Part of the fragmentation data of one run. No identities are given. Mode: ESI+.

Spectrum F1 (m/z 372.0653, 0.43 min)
(104.9891,2)
(116.9896,3)
(135.0032,4)
(144.9854,2)
(162.9957,2)
(196.0337,100)
(197.0366,13)
(221.0025,12)
(256.0567,2)
(372.0634,6)

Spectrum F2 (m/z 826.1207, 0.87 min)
(146.0587,4)
(188.0692,43)
(189.0715,6)
(205.0949,10)
(540.0052,2)
(622.0290,100)
(623.0349,13)

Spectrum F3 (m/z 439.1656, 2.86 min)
(124.1106,100)
(125.1136,10)
(141.1387,6)
(145.0867,5)
(146.0393,4)
(169.1315,9)
(206.0630,4)
(208.1569,8)
(209.1612,16)
(252.0661,5)
(273.1334,4)
(287.1470,11)
(313.1580,7)
(317.1475,4)
(331.1747,10)
(337.2040,4)
(339.1536,4)
(339.2013,5)
(359.1689,15)
(375.1698,22)
(376.1681,4)
(377.1674,12)

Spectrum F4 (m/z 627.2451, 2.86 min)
(109.9840,3)
(138.0589,3)
(353.9511,4)
(384.1402,3)
(393.2140,6)
(451.2136,100)
(452.2157,18)
(453.2172,6)
(541.0135,3)
(542.0101,5)
(623.0252,4)
(624.0428,17)
(625.0213,6)

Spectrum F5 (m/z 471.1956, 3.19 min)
(259.1116,1)
(435.2179,10)
(436.2227,2)
(437.2260,1)
(471.1960,100)

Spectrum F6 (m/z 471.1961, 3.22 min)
(110.0584,3)
(213.0798,3)
(294.9933,3)
(305.1539,3)
(435.2224,8)
(471.1955,100)

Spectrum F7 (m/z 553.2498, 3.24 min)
(111.0667,1)
(262.1519,1)
(402.9282,1)
(437.2359,1)
(438.2336,1)
(451.2086,1)
(495.2401,24)
(496.2430,6)
(497.2450,2)
(498.2476,1)
(523.2580,1)
(553.2467,100)

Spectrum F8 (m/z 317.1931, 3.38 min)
(82.9781,9)
(145.0138,18)
(163.0265,37)
(174.0751,9)
(181.0349,18)
(183.0833,10)
(189.0416,34)
(207.0529,62)
(209.0470,9)
(213.1034,11)
(215.0537,8)
(225.0628,10)
(226.0719,13)
(227.1018,11)
(233.0659,36)
(241.0997,15)
(251.0786,55)
(271.1310,10)
(277.0927,49)
(283.1060,7)
(315.1580,16)
(317.1933,100)

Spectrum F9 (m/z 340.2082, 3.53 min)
(133.0845,3)
(152.0563,4)
(165.0489,4)
(167.0699,3)
(189.0221,3)
(190.0382,3)
(207.0615,4)
(230.0149,4)
(231.0052,4)
(232.0332,28)
(233.0286,4)
(258.0316,3)
(259.0385,5)
(260.0277,100)
(260.1130,4)
(260.9905,3)
(261.0273,17)
(262.0266,5)
(263.0001,3)
(288.0230,54)
(289.0276,29)
(320.0421,3)

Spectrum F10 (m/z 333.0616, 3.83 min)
(192.0788,3)
(197.0730,5)
(198.0779,10)
(209.1055,4)
(210.0909,4)
(212.0945,13)
(213.1022,26)
(214.1049,5)
(225.0656,8)
(226.0723,39)
(227.0797,4)
(227.1156,10)
(229.0952,11)
(240.0559,3)
(240.0910,12)
(241.0965,100)
(242.0989,14)
(255.1107,22)
(256.1157,8)
(257.1266,6)
(283.1059,17)
(333.0586,4)

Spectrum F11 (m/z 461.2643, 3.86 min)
(175.1141,7)
(182.0437,5)
(187.1121,13)
(205.1222,10)
(278.1024,5)
(295.2078,6)
(330.0158,5)
(341.2114,100)
(342.2142,27)
(368.0912,5)
(401.2129,7)

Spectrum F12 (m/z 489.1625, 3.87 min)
(155.0688,4)
(295.0353,5)
(410.8809,5)
(453.1958,17)
(489.1656,100)

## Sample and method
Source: Homo sapiens
MS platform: maXis
Study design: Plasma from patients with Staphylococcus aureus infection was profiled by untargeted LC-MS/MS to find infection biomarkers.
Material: plasma
Title: S aureus infection biomarkers
Repository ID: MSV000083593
